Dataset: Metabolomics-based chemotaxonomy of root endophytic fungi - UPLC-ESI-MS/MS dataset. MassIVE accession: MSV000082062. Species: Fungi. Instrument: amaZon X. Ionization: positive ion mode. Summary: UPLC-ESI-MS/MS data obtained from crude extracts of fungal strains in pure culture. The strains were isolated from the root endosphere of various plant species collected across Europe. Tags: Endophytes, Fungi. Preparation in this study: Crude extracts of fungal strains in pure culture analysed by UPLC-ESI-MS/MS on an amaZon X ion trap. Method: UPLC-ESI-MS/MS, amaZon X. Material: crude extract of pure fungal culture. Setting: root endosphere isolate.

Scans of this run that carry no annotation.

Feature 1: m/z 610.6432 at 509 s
**Abundant** 450.258, 579.261, 578.257
**Less abundant** 580.290, 451.224, 406.282, 481.256
**Low abundance** 295.152, 294.175, 552.255, 582.272, 407.297, 256.147, 312.158, 463.253, 511.177, 551.306, 479.235, 395.160, 454.183, 453.210, 284.109

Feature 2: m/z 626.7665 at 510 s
**Abundant** 595.281, 466.291, 594.312, 596.293, 610.269
**Less abundant** 608.302, 598.306, 513.252, 467.341, 483.260
**Low abundance** 597.295, 298.131, 567.317, 451.310, 568.308, 566.359, 551.339, 479.338, 510.254, 422.375, 481.237, 270.113

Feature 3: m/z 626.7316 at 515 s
**Abundant** 595.319, 594.301, 466.278
**Less abundant** 596.291, 513.241, 608.315, 467.258, 483.243, 568.361, 598.281, 298.196
**Low abundance** 437.320, 422.279, 566.292, 479.293, 510.210, 511.247, 296.245, 451.324, 567.307, 465.297, 409.202

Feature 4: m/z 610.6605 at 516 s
**Abundant** 450.276, 578.249, 579.266
**Less abundant** 580.245, 295.210, 451.238, 481.241, 406.309, 594.272, 582.300
**Low abundance** 449.846, 312.248, 511.209, 268.137, 267.165, 453.081, 592.187, 497.345, 395.186, 581.285, 294.238, 280.179

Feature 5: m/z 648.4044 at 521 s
**Abundant** 615.296, 588.259, 616.255, 618.268, 617.245
**Less abundant** 589.241, 559.240, 516.271, 502.209, 619.238, 486.250, 503.270, 429.257, 544.239, 373.150, 415.233, 620.310
**Low abundance** 558.258, 574.307, 459.279, 545.239, 475.238

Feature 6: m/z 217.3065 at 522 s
**Abundant** 161.178, 144.022, 177.053
**Less abundant** 157.084, 199.927
**Low abundance** 202.208, 173.142, 178.019

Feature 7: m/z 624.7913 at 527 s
**Abundant** 464.256, 592.262, 593.299
**Less abundant** 594.279, 465.242, 294.154, 596.271, 295.190, 511.171
**Low abundance** 481.207, 420.211, 566.338, 312.264, 597.268, 482.247, 565.266, 477.272, 270.191, 576.284, 466.217, 421.303, 463.821

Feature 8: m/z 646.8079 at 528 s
**Abundant** 616.266, 615.265
**Less abundant** 486.217, 415.237, 617.261, 544.232, 373.190, 487.273
**Low abundance** 429.220, 458.272, 618.241, 502.225, 573.266, 572.238, 430.277, 545.289, 559.200, 614.234, 443.149, 416.237, 474.189, 374.178

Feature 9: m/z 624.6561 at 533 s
**Abundant** 464.256, 592.286
**Less abundant** 593.267, 511.216, 594.250, 465.269, 596.327, 295.177, 294.239, 420.288
**Low abundance** 481.206, 566.274, 409.120, 312.204, 421.302, 565.248, 477.258, 267.188, 482.238, 478.264, 479.255, 270.151

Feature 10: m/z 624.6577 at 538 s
**Abundant** 464.310, 592.290, 593.261
**Less abundant** 465.270, 594.271, 511.221, 481.201, 295.167, 596.303, 294.209, 420.324
**Low abundance** 409.167, 312.188, 512.202, 421.383, 267.191, 565.247, 467.190, 477.305, 566.266, 270.174, 479.231

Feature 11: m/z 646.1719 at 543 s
**Abundant** 615.265, 616.277
**Less abundant** 486.249, 544.255, 617.241, 415.201, 458.300, 429.274, 502.253
**Low abundance** 618.268, 373.184, 431.251, 545.264, 430.200, 558.335, 516.230, 416.165, 572.243, 487.253, 402.241, 587.330, 443.266

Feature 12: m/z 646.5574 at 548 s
**Abundant** 615.273, 616.276
**Less abundant** 486.257, 617.254, 544.252, 415.242, 429.260, 618.315
**Low abundance** 458.275, 572.313, 487.208, 502.258, 373.226, 430.269, 402.271, 545.256, 558.261, 431.240, 374.214, 503.226, 587.342, 416.269

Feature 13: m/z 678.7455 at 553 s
**Abundant** 660.302, 367.111, 567.205, 350.087, 539.185
**Less abundant** 661.337, 366.144, 549.214, 349.191, 492.212, 568.152, 510.203, 521.208, 348.136
**Low abundance** 550.121, 423.854, 474.189, 368.183, 351.095, 662.301, 365.117, 493.249

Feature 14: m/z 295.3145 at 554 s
**Abundant** 277.172
**Less abundant** 278.154
**Low abundance** 249.203, 259.148, 241.151, 149.167, 161.118, 175.218, 165.205, 135.094, 151.067, 121.115, 179.129, 173.184, 153.071, 147.112, 193.168, 139.119, 177.079, 231.140, 131.139, 181.181

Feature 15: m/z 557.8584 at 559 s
**Abundant** 521.450, 539.415
**Less abundant** 522.449, 540.405, 503.471
**Low abundance** 415.362, 423.443, 504.420, 401.387, 279.265, 487.376, 451.397, 409.367, 199.172, 397.344, 195.166, 419.367, 391.335, 441.462, 353.310, 237.207, 265.228

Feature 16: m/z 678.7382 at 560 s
**Abundant** 661.427, 643.501, 659.377
**Less abundant** 647.238, 662.437, 317.230, 661.618, 648.291, 382.205, 609.474, 489.323, 383.344, 380.211, 435.420, 318.102, 397.283, 333.132, 368.154, 506.126, 381.232, 325.245, 531.468

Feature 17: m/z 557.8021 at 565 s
**Abundant** 521.387, 539.465
**Less abundant** 522.426, 540.482
**Low abundance** 415.362, 437.404, 503.367, 423.441, 405.255, 183.182, 341.333, 293.210, 335.162, 419.300, 541.455, 473.450, 409.363, 504.290, 523.403, 321.169, 331.205, 195.213

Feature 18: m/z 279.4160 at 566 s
**Abundant** 261.161, 243.200, 137.137
**Less abundant** 173.142, 187.136, 123.121, 223.170, 109.117, 151.115, 165.127, 209.130, 163.119, 161.141, 195.100, 177.146, 181.113, 191.128, 147.176, 219.215, 179.116, 145.102, 159.108

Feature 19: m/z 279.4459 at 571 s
**Abundant** 243.195, 261.201
**Less abundant** 173.149, 137.183, 151.125, 187.185, 209.124, 223.143, 177.144, 159.113, 163.139, 165.138, 195.112, 205.126, 135.167, 147.165, 191.108, 149.127, 219.226, 133.174, 161.156, 121.161

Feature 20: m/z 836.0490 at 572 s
**Abundant** 646.253
**Less abundant** 647.276, 801.366, 817.653, 799.695, 818.630
**Low abundance** 800.631, 555.484, 557.421, 401.232, 816.337, 782.744, 461.381, 781.565, 815.431, 485.391, 800.273, 678.250, 648.356, 629.511, 387.394, 449.258

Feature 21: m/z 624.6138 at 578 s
**Abundant** 464.256, 592.312
**Less abundant** 593.258, 465.240, 512.305, 594.283, 511.247, 420.298
**Low abundance** 295.174, 294.166, 481.243, 596.258, 513.337, 477.330, 312.244, 409.258, 494.309, 566.307, 565.278, 482.258, 467.163, 421.371

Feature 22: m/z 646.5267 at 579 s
**Abundant** 615.294, 616.268
**Less abundant** 486.212, 617.248, 415.211, 544.217, 502.214, 618.272, 429.186
**Low abundance** 610.263, 611.252, 458.268, 572.296, 627.307, 487.244, 430.233, 545.298, 629.213, 373.186, 558.278, 559.301, 416.250

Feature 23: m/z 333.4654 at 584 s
**Abundant** 315.212, 277.191
**Less abundant** 269.215, 263.175, 187.143, 291.159, 213.093, 145.192, 217.089, 173.138, 249.184, 123.126, 149.099, 189.147, 177.186, 231.179, 133.065, 163.131, 316.194, 199.205, 137.176, 245.136

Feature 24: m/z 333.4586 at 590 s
**Abundant** 315.216
**Less abundant** 277.128, 316.190, 286.095
**Low abundance** 312.085, 285.037, 287.204, 283.093, 284.085, 310.033, 219.256, 198.010, 269.228, 203.107, 303.101, 263.188, 173.168, 261.252, 314.051, 275.070, 291.232, 255.222

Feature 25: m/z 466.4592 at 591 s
**Abundant** 325.274
**Less abundant** 326.253
**Low abundance** 448.229, 449.272, 332.140, 381.140, 327.223, 451.307, 447.346, 405.197, 447.982

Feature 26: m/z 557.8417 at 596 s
**Abundant** 521.446, 539.400
**Less abundant** 522.389, 540.470
**Low abundance** 503.418, 409.329, 265.139, 437.363, 504.460, 267.162, 369.293, 353.230, 433.321, 317.236, 459.359, 415.382, 501.301, 465.395, 201.255, 387.450, 367.257, 487.324

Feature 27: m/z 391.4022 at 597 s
**Abundant** 317.212
**Less abundant** 332.077, 373.263, 318.098, 371.232
**Low abundance** 355.171, 247.240, 350.122, 321.117, 333.208, 351.219, 248.084, 291.115, 148.983, 372.272, 362.115, 215.209, 161.053, 357.084, 350.194, 301.139

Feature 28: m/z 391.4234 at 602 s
**Abundant** 372.222
**Less abundant** 373.242, 371.202
**Low abundance** 332.139, 317.190, 344.315, 374.289, 333.058, 354.221, 345.274, 308.196, 318.163, 149.077, 351.325, 355.198, 161.081

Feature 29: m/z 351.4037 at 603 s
**Abundant** 277.207, 167.142
**Less abundant** 278.205, 151.155
**Low abundance** 332.140, 259.201, 249.235, 231.179, 168.096, 331.251, 161.181, 333.154, 135.150, 175.176, 125.148, 189.116, 111.138, 131.118, 207.159, 149.092, 153.147, 147.168

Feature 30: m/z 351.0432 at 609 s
**Abundant** 277.189, 167.110
**Less abundant** 331.153, 332.148, 151.130, 333.213, 278.212
**Low abundance** 317.210, 170.985, 303.088, 331.322, 319.225, 161.133, 235.999, 235.172, 184.974, 259.177, 125.089, 279.249, 294.976, 210.892, 126.163
